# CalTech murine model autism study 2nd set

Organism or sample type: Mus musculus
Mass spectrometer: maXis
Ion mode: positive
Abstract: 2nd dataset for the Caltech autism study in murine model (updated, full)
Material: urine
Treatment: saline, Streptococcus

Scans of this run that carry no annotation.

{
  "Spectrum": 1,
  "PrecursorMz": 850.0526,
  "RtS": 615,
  "mass": [83.0194,170.0802,175.9998,179.0381,223.0000,247.0098,247.9363,289.9497,299.9153,308.9637,322.9268,337.9226,339.9440,359.9413,382.2728,386.8087,420.8091,431.9433,546.6261,589.5413,603.5790,655.9871,675.9802,681.6724,735.6949,744.6904,764.5582,772.5607,783.6793,786.5399,804.9935,808.0002,808.9962,814.4127,846.5761,850.0468],
  "i": [11,5,7,5,6,6,7,6,5,5,4,4,6,5,4,5,5,11,7,4,5,5,12,6,5,6,6,5,4,6,5,100,14,5,9,68]
}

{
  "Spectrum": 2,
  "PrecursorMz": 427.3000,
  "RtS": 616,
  "mass": [117.0934,184.0703,227.0573,234.0580,239.2084,243.1507,283.8690,285.9070,301.1491,310.8043,312.9288,326.7955,338.7682,349.8767,355.3380,358.1054,368.8621,371.2036,378.8027,379.8225,385.2799,399.8940,404.9171,425.3710,425.4071,427.3026],
  "i": [7,3,4,6,5,5,6,8,6,3,7,9,5,6,5,5,5,3,5,6,5,3,5,5,7,100]
}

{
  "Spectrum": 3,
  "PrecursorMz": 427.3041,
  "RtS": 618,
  "mass": [82.9454,111.1151,214.9067,222.9931,233.9077,243.8852,258.8466,261.1178,266.8285,284.8602,298.9534,316.7611,332.8523,349.7780,349.8831,362.8162,369.3135,374.8275,379.7957,379.9165,381.3412,384.7697,384.8315,385.7978,406.8186,407.3037,407.3637,421.2144,424.7663,425.3009,425.3572,427.3049],
  "i": [8,7,6,6,7,6,5,5,5,5,4,7,6,5,6,8,6,8,4,4,4,6,6,4,7,4,3,6,4,14,4,100]
}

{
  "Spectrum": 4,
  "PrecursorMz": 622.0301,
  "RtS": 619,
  "mass": [80.9497,99.9892,116.9865,204.0870,206.9772,207.0085,213.8934,228.9718,249.9346,271.2702,278.8857,283.9515,290.9340,331.0094,332.8768,341.2129,357.7957,360.7532,445.3603,453.7916,458.9147,478.6890,484.7069,517.3420,536.6240,539.9992,542.6107,555.6738,559.7555,571.5692,573.3717,580.7098,619.3597,619.4335,620.5201,622.0301],
  "i": [11,10,9,11,11,9,8,10,9,13,10,8,9,9,12,9,11,10,9,11,8,11,8,13,11,13,11,8,14,9,11,8,21,20,11,100]
}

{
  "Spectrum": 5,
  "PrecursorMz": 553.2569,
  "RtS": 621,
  "mass": [95.0071,149.9403,174.8982,174.9934,176.0282,224.9971,247.9307,255.0387,261.8439,290.9792,293.1819,385.4552,385.9550,419.1833,430.9488,433.9293,445.7411,448.6511,480.9790,487.9353,488.8054,490.6776,505.8387,514.0294,526.4511,526.9795,528.0074,528.4946,530.0243,536.9978,537.9921,538.5017,539.4972,540.5167,550.7134,553.2596],
  "i": [4,4,6,4,4,5,6,5,5,6,7,4,8,4,5,6,4,6,6,5,5,4,4,5,7,6,5,13,4,24,8,6,11,7,4,100]
}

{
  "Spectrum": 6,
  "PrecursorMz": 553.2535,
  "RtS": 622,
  "mass": [74.9376,115.9656,117.9596,118.9654,123.0547,133.9743,135.9697,199.9846,226.9361,247.9936,264.1198,264.8658,288.9254,299.8550,339.0263,341.9351,360.7851,392.9411,419.1708,420.1758,421.8170,451.9830,454.9286,485.7771,490.6889,500.1277,505.7146,527.9911,528.7343,528.9927,529.2026,529.9846,536.9948,537.9941,551.2228,553.2536],
  "i": [3,8,3,3,2,4,3,3,2,2,3,2,2,3,2,3,2,2,3,3,3,3,2,2,2,3,2,14,3,4,2,4,7,10,3,100]
}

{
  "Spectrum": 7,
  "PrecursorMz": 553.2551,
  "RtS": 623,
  "mass": [80.9478,115.9645,121.0666,133.9769,135.9747,139.9690,246.9231,249.1322,265.9414,324.8096,338.1612,385.4747,399.2220,419.1828,470.7120,471.9919,477.8151,481.9868,487.2197,489.2096,491.3299,527.4869,527.9070,527.9985,530.2172,530.7524,536.8142,536.9968,537.4890,538.5006,539.3674,539.5172,540.0042,548.5000,551.0209,553.2582],
  "i": [2,2,3,4,2,2,2,2,2,2,3,2,2,3,2,2,2,4,2,2,2,2,2,11,2,2,2,11,2,4,3,5,6,2,2,100]
}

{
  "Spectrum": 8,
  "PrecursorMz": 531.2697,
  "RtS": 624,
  "mass": [80.9513,90.9761,107.9648,119.0590,119.0852,120.0864,129.0530,135.0767,140.0670,147.0805,175.1111,190.8875,203.8731,243.0984,263.1287,266.8805,337.1010,338.1033,344.8443,375.8326,397.1945,398.2608,400.6919,406.7569,414.6996,442.7003,444.7977,445.4758,457.8074,468.7465,469.7348,483.0735,501.3125,511.7721,527.8066,531.2701],
  "i": [17,9,12,9,100,35,11,7,14,11,12,10,6,8,30,8,5,11,10,7,16,10,10,11,9,9,7,11,6,7,9,12,7,7,6,39]
}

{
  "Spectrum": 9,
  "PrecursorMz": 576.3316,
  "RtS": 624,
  "mass": [87.0395,117.0684,119.0861,131.0826,133.0624,135.0798,149.1367,175.0340,184.8857,211.0492,244.9177,262.0015,262.9286,263.1239,264.1278,278.8955,293.9862,324.8491,347.1852,382.0914,389.7313,397.2003,398.2194,411.1540,414.7647,458.7072,477.7982,483.7691,485.6911,486.0037,518.4114,529.7243,531.2889,532.2818,532.4692,576.3291],
  "i": [13,9,100,11,22,18,14,10,8,13,10,9,10,38,9,12,10,11,11,10,11,9,9,9,10,10,9,13,9,10,8,11,45,38,11,25]
}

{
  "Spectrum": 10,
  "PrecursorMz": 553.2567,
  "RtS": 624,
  "mass": [113.0415,117.9595,133.9701,146.0169,173.9906,184.9517,228.9324,245.9343,246.9182,250.9183,256.9600,285.1083,295.8766,313.0821,325.1614,386.8294,389.2618,407.8371,440.3021,467.3887,471.9846,484.6927,503.7931,528.0004,528.4733,528.5076,528.6870,536.9169,537.0020,537.4926,538.5024,539.4866,540.4888,541.4999,547.6927,553.2565],
  "i": [4,6,3,4,3,3,3,4,3,3,4,3,4,3,3,3,3,4,3,4,3,3,3,16,8,8,3,3,15,10,6,4,5,3,4,100]
}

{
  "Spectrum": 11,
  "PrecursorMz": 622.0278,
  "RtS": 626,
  "mass": [171.0204,180.0490,201.9588,247.9312,250.9158,252.9316,265.9372,331.9514,333.9563,338.9097,353.9406,355.7520,360.7047,363.9210,397.1247,416.9681,424.4144,431.9896,447.7489,451.6899,475.9997,489.7524,511.6226,539.9993,550.6453,554.7020,556.6823,558.0001,563.2740,578.1989,580.7833,619.1895,619.3688,619.4994,620.3754,622.0300],
  "i": [8,7,5,6,6,5,5,17,6,8,6,5,6,10,7,5,7,5,6,6,5,5,6,13,7,5,14,5,8,8,7,7,8,5,12,100]
}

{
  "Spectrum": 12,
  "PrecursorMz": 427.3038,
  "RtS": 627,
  "mass": [141.0896,153.0038,162.9992,192.8731,210.9365,211.9271,249.9644,262.9425,270.7789,270.8101,273.8856,283.2647,288.9190,301.9133,329.2646,333.1668,337.0591,338.1907,339.3417,372.8268,373.8918,380.9444,381.2897,384.8159,385.7840,385.8597,401.8199,404.8110,425.2773,425.3717,425.3992,425.7246,427.2993],
  "i": [7,8,9,6,5,6,9,14,6,8,9,7,6,9,8,8,6,6,5,7,9,5,5,10,8,6,8,6,6,8,6,5,100]
}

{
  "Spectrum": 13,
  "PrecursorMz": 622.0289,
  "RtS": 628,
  "mass": [212.9140,227.9634,229.9186,245.9388,246.9127,248.9217,268.9865,269.9250,270.9382,291.1302,312.9537,324.1930,330.0167,339.2487,347.1380,353.9507,355.8080,372.9225,373.9670,393.9899,396.9681,423.8106,476.0011,477.7386,477.9927,495.7173,533.6621,556.8054,573.3747,590.0796,599.0195,614.8324,619.3515,619.3876,620.3748,622.0328],
  "i": [13,8,12,15,8,9,11,6,12,12,9,15,8,8,9,9,10,21,9,12,9,10,10,12,18,7,8,13,13,11,7,11,13,21,8,100]
}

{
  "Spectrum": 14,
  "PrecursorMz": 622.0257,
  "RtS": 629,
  "mass": [166.9554,230.9221,243.9363,245.9416,246.9201,263.9454,323.9056,331.9585,337.3305,352.9592,362.8520,378.8134,395.9708,402.6658,413.9919,450.8146,456.9878,457.9854,477.0064,514.9644,530.1921,536.6609,539.8826,539.9309,540.0026,543.8386,548.9911,559.3925,560.6068,578.7296,587.5124,618.4647,619.1199,619.3636,619.4407,622.0253],
  "i": [11,10,9,8,11,8,8,7,9,9,9,7,7,7,10,9,8,13,8,8,8,12,8,12,14,9,9,7,9,10,9,9,11,20,8,100]
}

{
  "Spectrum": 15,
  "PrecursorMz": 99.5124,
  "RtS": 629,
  "mass": [78.9972,87.0015,88.0057,91.0035,96.0095,97.0106],
  "i": [10,8,18,10,17,100]
}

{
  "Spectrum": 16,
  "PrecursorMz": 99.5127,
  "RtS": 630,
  "mass": [87.0000,88.0057,92.9479,94.9427,96.0106,97.0098,97.8724],
  "i": [11,17,7,7,20,100,4]
}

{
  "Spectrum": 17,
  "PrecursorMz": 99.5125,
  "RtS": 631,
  "mass": [74.9351,87.0042,88.0036,89.9505,96.0124,97.0103,97.9944,98.0079],
  "i": [15,30,22,12,10,100,14,14]
}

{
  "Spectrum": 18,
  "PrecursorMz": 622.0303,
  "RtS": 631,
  "mass": [115.9619,140.0648,162.8834,227.9228,252.9792,291.9431,294.8983,327.0535,333.9456,337.1036,348.7950,352.9441,357.9130,368.7950,373.2160,393.9655,433.8571,442.7297,462.7898,487.7602,492.6615,498.2882,515.3196,520.6491,535.6959,539.9794,554.6749,558.0146,558.7702,559.7618,566.0511,616.0396,619.3867,619.4511,620.3712,622.0283],
  "i": [10,10,13,6,11,13,10,9,8,8,10,6,11,7,7,7,7,8,11,7,7,8,7,8,6,9,6,7,6,10,7,7,7,12,7,100]
}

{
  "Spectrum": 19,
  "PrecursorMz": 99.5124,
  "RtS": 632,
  "mass": [87.0030,88.0045,92.9479,97.0092,98.0092],
  "i": [11,48,6,100,10]
}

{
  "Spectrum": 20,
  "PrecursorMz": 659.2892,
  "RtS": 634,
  "mass": [158.9676,162.8997,209.1285,260.0378,263.8481,264.8287,325.1599,329.2011,338.0348,350.7779,358.7864,382.7455,402.7133,408.7118,474.8855,478.8393,498.7029,552.1147,557.6420,559.6098,572.6705,574.6883,581.8281,582.2247,584.2405,597.6414,598.6578,616.7370,624.5253,635.9020,638.0430,639.3052,640.2896,651.8212,653.8442,659.2885],
  "i": [7,5,11,6,5,7,7,6,5,5,5,7,6,9,7,5,5,9,5,6,8,6,5,4,5,6,6,5,5,6,6,14,7,5,7,100]
}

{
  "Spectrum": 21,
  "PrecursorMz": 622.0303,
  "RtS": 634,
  "mass": [185.0444,185.8854,209.9334,233.1599,248.9092,268.9278,284.2554,290.9246,291.1534,296.9938,307.9603,324.9204,360.9995,368.8335,387.2670,391.2837,430.9664,455.9234,455.9822,508.6974,534.9694,539.6052,540.0138,545.3695,546.7485,550.1994,556.6326,560.5859,573.3460,583.7777,598.1572,612.3381,619.3751,619.9491,620.4167,622.0272],
  "i": [10,10,9,15,8,10,12,12,12,12,12,10,11,9,11,11,13,11,17,10,10,14,13,10,9,11,10,10,12,10,9,9,26,15,17,100]
}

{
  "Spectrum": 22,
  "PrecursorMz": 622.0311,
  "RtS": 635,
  "mass": [81.0335,133.9778,227.9138,244.9212,247.9384,267.9182,267.9465,284.8163,312.9252,345.8729,349.9540,350.9982,385.0028,393.9335,394.8007,404.7468,408.7849,422.7039,438.6729,444.7526,444.8635,477.6756,477.9934,540.0131,548.7072,550.5284,550.9175,553.6450,553.7672,557.7786,559.3872,574.6740,577.5505,619.3718,620.3737,622.0314],
  "i": [6,5,6,5,11,7,5,5,4,5,6,5,4,4,10,5,6,4,4,5,5,5,10,7,5,6,7,4,5,6,5,4,5,9,5,100]
}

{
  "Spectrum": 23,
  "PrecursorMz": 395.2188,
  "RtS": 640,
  "mass": [132.9987,142.9941,158.0160,158.9626,167.0085,174.9904,177.0048,187.0237,187.0566,189.0053,217.0515,221.0851,231.0552,243.0874,254.2383,286.9841,309.8122,330.8134,331.1808,333.1384,333.1690,340.2707,341.8824,349.1937,354.1956,355.2133,355.8107,356.1566,357.8219,365.1955,367.1958,368.1975,369.2040,372.2050,373.2119,385.2081],
  "i": [13,13,15,11,11,37,17,13,15,46,13,11,21,11,12,11,18,11,41,13,20,14,15,16,16,11,18,12,11,12,61,13,14,100,11,12]
}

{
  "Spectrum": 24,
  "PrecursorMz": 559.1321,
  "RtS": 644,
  "mass": [87.0429,158.9607,165.0987,184.8846,200.1213,225.0472,225.2021,227.0694,241.1023,242.2953,284.8090,287.0102,299.0955,301.0535,313.8541,314.8217,353.1907,357.0696,364.0235,364.8969,367.2229,387.7424,401.7472,468.7452,470.8159,473.7341,493.9767,498.7414,502.7722,519.6857,519.9228,533.6690,548.0424,557.4248,557.6302,559.1324],
  "i": [3,2,4,4,4,3,4,4,2,4,4,3,4,3,3,3,4,3,4,2,3,3,3,3,4,2,4,3,4,2,3,3,4,4,4,100]
}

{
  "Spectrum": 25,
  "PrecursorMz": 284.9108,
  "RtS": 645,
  "mass": [74.9366,88.0734,90.9808,95.0845,116.1010,137.0769,142.9662,188.1726,208.8790,210.8818,213.8931,218.9142,220.8663,228.8980,231.8975,233.8967,234.9025,235.8786,236.9663,241.9071,245.8739,248.9046,251.9029,256.8900,261.8194,261.8993,262.8925,263.8835,267.9403,278.2442,279.9054,281.9034,283.1187,283.2267],
  "i": [14,41,21,22,32,26,15,24,33,17,27,26,12,44,22,35,22,20,15,16,20,22,27,38,28,100,18,32,32,30,95,19,18,16]
}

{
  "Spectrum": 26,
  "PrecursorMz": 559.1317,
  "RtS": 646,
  "mass": [83.0124,227.0447,268.8319,279.9498,299.0923,356.0669,359.0184,367.2678,373.0849,373.1112,404.7409,408.7906,410.8306,434.6952,438.2469,456.1439,474.7520,477.9658,487.6873,492.6634,497.7036,500.7376,505.6962,505.7330,512.6238,556.2727,559.1318],
  "i": [3,4,3,4,4,6,2,4,2,3,2,3,4,2,3,3,3,3,3,3,2,4,4,2,2,3,100]
}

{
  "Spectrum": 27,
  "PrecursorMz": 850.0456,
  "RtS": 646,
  "mass": [156.9974,158.9674,159.0233,175.9882,235.9492,245.9308,246.9326,259.9421,319.8379,325.9943,335.2427,350.8428,391.9333,411.9399,473.9753,489.6689,511.3399,521.5928,543.9692,545.7287,624.7772,655.9867,675.8709,675.9651,691.7137,779.2683,799.2401,805.5266,807.9089,808.0015,808.9824,809.0153,810.0014,811.5490,847.5396,850.0492],
  "i": [4,5,5,4,5,10,4,5,4,5,8,6,4,5,5,5,5,5,7,5,7,11,4,7,5,4,4,5,4,100,10,13,5,5,4,37]
}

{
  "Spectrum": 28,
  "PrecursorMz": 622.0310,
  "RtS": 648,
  "mass": [99.0792,140.9010,147.0497,175.1299,186.9772,190.8731,204.1395,212.1119,218.0502,233.1743,244.9242,246.0100,263.2037,287.9661,291.2317,311.9382,349.2493,350.2748,368.6888,395.9650,398.7322,403.7399,420.5169,452.7293,454.0287,473.6972,478.9925,540.0057,541.0567,574.7038,575.6270,602.5186,618.3687,619.3641,620.3599,622.0286],
  "i": [5,5,6,9,5,9,11,6,6,10,7,6,6,5,7,6,5,6,6,5,6,7,6,8,8,5,9,12,6,7,7,7,6,16,6,100]
}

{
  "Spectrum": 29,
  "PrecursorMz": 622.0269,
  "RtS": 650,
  "mass": [85.0996,117.0904,142.9733,157.1227,161.9443,176.9463,198.9814,202.8987,212.9095,224.9847,226.9217,227.9213,245.9413,245.9803,248.9205,254.7795,256.0601,256.1067,291.9440,292.2677,331.9370,338.1112,339.2867,369.1788,373.9785,406.6999,423.8020,446.7163,477.7675,477.9843,536.6821,554.6239,597.3568,619.2840,619.3743,622.0261],
  "i": [12,15,14,10,9,11,12,22,10,12,11,10,17,9,11,9,14,11,9,9,12,15,9,9,13,17,14,10,10,14,10,12,10,16,50,100]
}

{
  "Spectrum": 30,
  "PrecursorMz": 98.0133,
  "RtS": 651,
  "mass": [88.0053,89.9787,98.0149],
  "i": [42,36,100]
}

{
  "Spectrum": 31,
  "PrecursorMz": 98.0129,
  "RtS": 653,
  "mass": [74.9392,84.0018,88.0054,88.0184,98.0127],
  "i": [27,25,24,19,100]
}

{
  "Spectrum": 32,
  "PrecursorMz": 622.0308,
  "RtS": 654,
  "mass": [133.9735,137.9965,165.0340,176.9490,177.1394,187.9711,216.9196,227.1977,227.9875,245.9350,265.9429,270.9416,287.9490,291.9427,302.8198,309.9100,349.9579,393.9709,397.2103,411.9803,415.9303,431.7682,455.9951,474.8410,476.0088,477.9857,494.6839,511.1812,539.8423,554.6232,557.6726,558.6219,579.5018,619.3229,619.3613,622.0258],
  "i": [9,16,9,13,12,12,13,9,9,9,9,10,10,12,10,9,18,12,9,11,9,9,13,9,17,18,9,14,10,9,9,11,9,13,18,100]
}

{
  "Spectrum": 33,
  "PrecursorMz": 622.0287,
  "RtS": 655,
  "mass": [121.0669,145.0184,204.7856,238.8689,254.9345,265.0909,270.9669,284.7702,310.8954,321.8648,327.9665,333.9405,334.9247,373.9637,398.9016,420.2101,426.7371,437.9773,449.7167,452.7877,455.9930,458.7756,475.9889,478.9462,487.7121,515.3192,519.9980,539.7743,541.0015,558.5512,578.6417,580.7012,590.7041,619.3621,620.3582,622.0272],
  "i": [6,5,5,4,4,4,4,4,5,5,4,4,3,4,4,4,5,4,4,7,4,5,6,3,3,4,4,5,5,5,4,4,5,11,4,100]
}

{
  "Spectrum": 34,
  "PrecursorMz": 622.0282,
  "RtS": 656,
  "mass": [117.0945,158.9702,171.0034,175.1338,187.9454,190.9681,204.1527,229.9170,243.9387,267.0283,267.9239,286.9539,304.2169,313.2018,333.9481,351.9622,353.2826,399.7146,406.7007,406.7281,413.9979,515.0042,539.9771,540.0068,547.1732,558.0161,559.6392,573.3668,575.8590,602.0267,618.6156,619.1921,619.2993,619.3696,620.3837,622.0269],
  "i": [10,6,7,14,7,8,9,5,6,7,7,6,9,5,8,11,7,6,8,6,11,11,7,7,7,8,8,10,10,6,10,9,7,15,12,100]
}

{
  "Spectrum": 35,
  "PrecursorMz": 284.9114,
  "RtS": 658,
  "mass": [116.9621,192.8706,192.9065,195.0896,210.8864,215.8859,218.9076,220.8780,231.9177,233.8972,235.8951,243.2825,251.8725,251.9095,256.8887,258.8786,260.9396,261.8936,266.0736,279.7990,279.9071,280.8728,280.9036,281.8968,283.1486],
  "i": [20,25,19,15,39,22,20,34,27,17,17,30,19,46,32,17,11,60,22,26,100,11,10,35,18]
}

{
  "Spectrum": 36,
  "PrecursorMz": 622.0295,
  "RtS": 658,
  "mass": [115.0630,172.9748,212.9047,224.9618,267.9345,289.8970,290.9400,311.9633,320.7538,331.9299,339.9265,370.7441,391.9596,393.9646,402.7446,404.7335,408.9765,425.7121,435.9775,444.7169,446.7493,455.9949,475.9957,477.9831,510.9893,538.6595,539.9991,541.0024,553.0067,555.0001,557.2301,573.3534,573.6979,619.3784,620.3912,622.0287],
  "i": [8,5,6,5,9,5,5,9,5,10,10,5,5,6,5,5,5,5,7,7,5,5,6,9,7,6,14,5,8,5,5,9,6,34,5,100]
}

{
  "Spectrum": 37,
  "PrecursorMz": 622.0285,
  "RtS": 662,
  "mass": [137.0941,164.9480,184.8945,189.9629,204.9693,222.9824,233.1804,241.9457,255.1516,289.9433,292.9157,301.8450,310.2883,310.8531,315.8084,319.8714,358.9515,393.9708,406.8048,418.7196,437.9814,455.9904,475.7693,491.7491,500.7183,516.6783,518.0709,546.6456,555.6317,573.3566,587.6580,619.3127,619.3646,619.8941,620.2953,622.0292],
  "i": [9,7,8,11,8,7,14,9,11,7,6,7,11,6,6,9,9,15,7,8,15,7,6,6,8,6,11,9,8,7,6,17,26,10,6,100]
}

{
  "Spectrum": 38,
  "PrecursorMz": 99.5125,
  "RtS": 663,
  "mass": [88.0037,92.9498,96.0066,97.0102,98.0084],
  "i": [8,16,15,100,33]
}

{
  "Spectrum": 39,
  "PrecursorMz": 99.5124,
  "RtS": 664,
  "mass": [74.9348,88.0038,97.0093,98.0097],
  "i": [12,11,100,12]
}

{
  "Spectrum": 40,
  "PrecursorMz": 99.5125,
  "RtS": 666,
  "mass": [88.0043,92.9466,96.0077,97.0088,97.1005,98.0089],
  "i": [7,8,8,100,9,16]
}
